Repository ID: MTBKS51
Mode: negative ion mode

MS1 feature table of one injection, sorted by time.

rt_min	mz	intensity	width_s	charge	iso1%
14.72	135.893	8.6e0	3	-	-
14.73	119.903	5.1e0	5	-	-
14.74	101.930	2.1e1	8	-	-
14.76	144.919	2.9e1	6	-	-
14.76	123.906	1.2e1	3	-	-
14.77	485.281	2.7e1	7	-	-
14.78	709.503	2.0e1	5	-	-
14.78	114.930	1.5e1	6	-	-
14.78	163.865	7.8e0	5	-	-
14.78	153.871	5.7e0	5	-	-
14.80	741.461	1.9e1	5	-	-
14.80	176.853	1.0e1	4	-	-
14.81	272.785	1.1e1	6	-	-
14.81	141.918	6.1e0	5	-	-
14.82	172.828	2.1e1	7	-	-
14.82	486.287	8.1e0	2	-	-
14.82	102.938	1.2e1	5	-	-
14.82	789.487	5.1e0	5	-	-
14.84	707.455	3.3e1	2	-	-
14.85	208.821	1.3e1	6	-	-
14.85	178.864	7.1e0	4	-	-
14.85	183.858	6.7e0	6	-	-
14.86	123.902	1.4e1	6	-	-
14.87	197.856	1.0e1	5	-	-
14.87	465.294	7.2e0	4	-	-
14.89	184.860	1.5e1	5	-	-
14.89	486.282	1.1e1	3	-	-
14.89	175.870	6.1e0	5	-	-
14.89	161.867	6.1e0	7	-	-
14.90	170.835	2.3e1	4	-	-
14.90	162.837	7.1e0	4	-	-
14.91	714.158	1.6e1	5	-	-
14.91	816.488	8.1e0	6	-	-
14.92	112.983	2.1e1	10	-	-
14.92	344.868	1.0e1	9	-	-
14.92	443.306	7.1e0	3	-	-
14.93	485.277	2.7e1	8	-	-
14.93	708.469	2.2e1	4	-	-
14.93	123.901	1.0e1	3	-	-
14.93	126.926	7.1e0	4	-	-
14.94	283.785	7.1e0	5	-	-
14.95	135.894	1.2e1	5	-	-
14.95	120.898	1.0e1	11	-	-
14.96	274.782	1.9e1	7	-	-
14.97	127.933	7.1e0	3	-	-
14.98	184.864	1.2e1	7	-	-
14.98	684.478	1.2e1	4	-	-
14.98	234.820	2.6e1	3	-	-
14.98	683.460	2.2e1	4	-	-
14.98	198.859	9.1e0	6	-	-
14.98	276.783	9.1e0	5	-	-
14.98	126.931	7.1e0	5	-	-
14.99	118.929	1.7e1	12	-	-
14.99	118.902	1.5e1	3	-	-
14.99	339.198	1.2e1	4	-	-
15.00	201.860	1.2e1	4	-	-
15.00	745.466	6.1e0	5	-	-
15.01	421.223	1.5e1	4	-	-
15.02	123.900	1.3e1	4	-	-
15.03	172.865	1.6e1	4	-	-
15.04	714.168	1.0e1	9	-	-
15.04	407.268	8.1e0	6	-	-
15.05	135.898	1.7e1	3	-	-
15.06	210.822	1.3e1	3	-	-
15.06	160.840	9.1e0	6	-	-
15.06	155.868	7.1e0	4	-	-
15.07	145.923	1.1e1	6	-	-
15.07	284.791	8.1e0	3	-	-
15.07	700.491	7.1e0	5	-	-
15.08	297.778	8.1e0	3	-	-
15.09	341.716	1.1e1	5	-	-
15.09	125.896	1.0e1	5	-	-
15.10	708.462	2.5e1	4	-	-
15.10	272.785	2.0e1	4	-	-
15.10	457.313	1.4e1	4	-	-
15.10	425.101	5.1e0	2	-	-
15.11	184.859	2.3e1	4	-	-
15.11	705.457	1.2e1	5	-	-
15.11	745.462	7.1e0	3	-	-
15.12	741.459	2.4e1	3	-	-
15.14	308.751	2.5e1	2	-	-
15.14	312.762	1.2e1	3	-	-
15.15	241.793	9.4e0	5	-	-
15.15	201.858	1.9e1	6	-	-
15.17	210.822	1.8e1	3	-	-
15.17	341.711	1.1e1	5	-	-
15.17	126.931	1.0e1	6	-	-
15.18	383.707	1.2e1	2	-	-
15.19	406.264	3.1e1	6	-	-
15.19	208.825	2.2e1	8	-	-
15.19	102.945	1.9e1	3	-	-
15.19	276.788	1.7e1	4	-	-
15.20	114.934	3.2e1	9	-	-
15.20	174.865	3.0e1	25	-	-
15.20	708.478	2.2e1	5	-	-
15.20	197.857	1.6e1	5	-	-
15.20	684.483	1.2e1	6	-	-
15.20	299.778	1.6e1	5	-	-
15.21	183.857	1.0e1	5	-	-
15.22	741.466	2.3e1	12	-	-
15.22	290.778	1.3e1	6	-	-
15.23	137.009	8.1e0	4	-	-
15.23	1002.253	7.1e0	4	-	-
15.25	201.854	2.0e1	4	-	-
15.25	185.858	9.1e0	8	-	-
15.26	113.924	2.2e1	15	-	-
15.26	272.791	1.9e1	3	-	-
15.26	637.143	1.4e1	4	-	-
15.26	198.858	1.2e1	7	-	-
15.27	421.222	2.2e1	5	-	-
15.27	184.872	1.6e1	5	-	-
15.27	714.190	1.1e1	5	-	-
15.29	406.266	2.5e1	5	-	-
15.29	815.462	1.4e1	4	-	-
15.29	467.321	8.1e0	5	-	-
15.29	789.238	8.1e0	4	-	-
15.30	274.787	2.9e1	5	-	-
15.31	234.813	2.1e1	4	-	-
15.32	925.255	2.0e1	5	-	-
15.32	407.255	1.3e1	5	-	-
15.32	189.857	1.0e1	3	-	-
15.32	299.264	8.1e0	4	-	-
15.33	101.934	3.5e1	10	-	-
15.33	708.453	2.5e1	6	-	-
15.34	176.855	1.9e1	6	-	-
15.35	485.289	3.4e1	4	-	-
15.35	310.753	2.1e1	5	-	-
15.35	135.894	1.4e1	3	-	-
15.36	210.824	1.7e1	9	-	-
15.36	141.922	1.2e1	6	-	-
15.36	190.852	1.0e1	6	-	-
15.37	713.166	2.1e1	5	-	-
15.37	102.931	1.6e1	3	-	-
15.37	310.737	1.5e1	5	-	-
15.37	125.898	8.3e0	5	-	-
15.37	573.552	6.1e0	4	-	-
15.37	485.277	3.2e1	8	-	-
15.37	236.810	6.1e0	3	-	-
15.38	299.769	1.5e1	6	-	-
15.38	505.190	8.1e0	5	-	-
15.39	681.439	2.4e1	5	-	-
15.39	708.466	2.0e1	4	-	-
15.39	118.900	1.5e1	5	-	-
15.39	183.859	1.1e1	3	-	-
15.39	370.786	8.1e0	5	-	-
15.39	1002.320	6.1e0	4	-	-
15.40	208.821	2.4e1	9	-	-
15.40	102.936	1.9e1	5	-	-
15.40	263.168	1.9e1	4	-	-
15.40	272.787	1.6e1	4	-	-
15.41	201.855	2.4e1	4	-	-
15.41	197.856	1.8e1	5	-	-
15.42	184.864	2.2e1	3	-	-
15.42	374.713	1.4e1	5	-	-
15.42	172.861	9.0e0	5	-	-
15.42	760.511	7.1e0	7	-	-
15.43	283.779	1.4e1	5	-	-
15.43	339.203	1.0e1	2	-	-
15.44	210.818	1.4e1	6	-	-
15.45	308.749	2.4e1	6	-	-
15.46	198.860	1.1e1	5	-	-
15.46	170.833	7.1e0	3	-	-
15.46	635.600	6.1e0	4	-	-
15.46	797.444	5.1e0	4	-	-
15.47	118.927	2.6e1	19	-	-
15.47	708.449	2.0e1	4	-	-
15.47	310.740	1.6e1	5	-	-
15.47	479.363	1.5e1	5	-	-
15.47	494.099	1.1e1	4	-	-
15.47	137.009	9.5e0	4	-	-
15.47	390.702	1.4e1	5	-	-
15.48	197.860	1.4e1	4	-	-
15.49	234.815	2.0e1	14	-	-
15.49	407.260	1.3e1	7	-	-
15.49	421.224	1.2e1	5	-	-
15.49	569.399	9.1e0	3	-	-
15.49	173.867	8.1e0	4	-	-
15.50	208.820	2.4e1	4	-	-
15.50	926.209	1.3e1	5	-	-
15.51	184.861	2.0e1	9	-	-
15.51	492.113	1.2e1	5	-	-
15.53	627.430	3.2e1	3	-	-
15.53	118.904	1.6e1	6	-	-
15.53	189.859	1.2e1	3	-	-
15.55	299.778	1.9e1	6	-	-
15.55	217.861	1.8e1	4	-	-
15.55	183.859	1.6e1	3	-	-
15.56	485.279	2.8e1	8	1	51
15.56	691.520	1.2e1	6	-	-
15.57	294.186	1.0e1	5	-	-
15.58	272.783	1.9e1	5	-	-
15.58	290.770	1.7e1	3	-	-
15.58	198.861	1.4e1	4	-	-
15.59	316.775	1.3e1	9	-	-
15.59	208.821	1.3e1	4	-	-
15.59	383.702	1.0e1	10	-	-
15.60	758.550	7.1e0	4	-	-
15.61	741.471	1.8e1	5	-	-
15.61	691.517	1.2e1	5	-	-
15.61	135.899	1.0e1	6	-	-
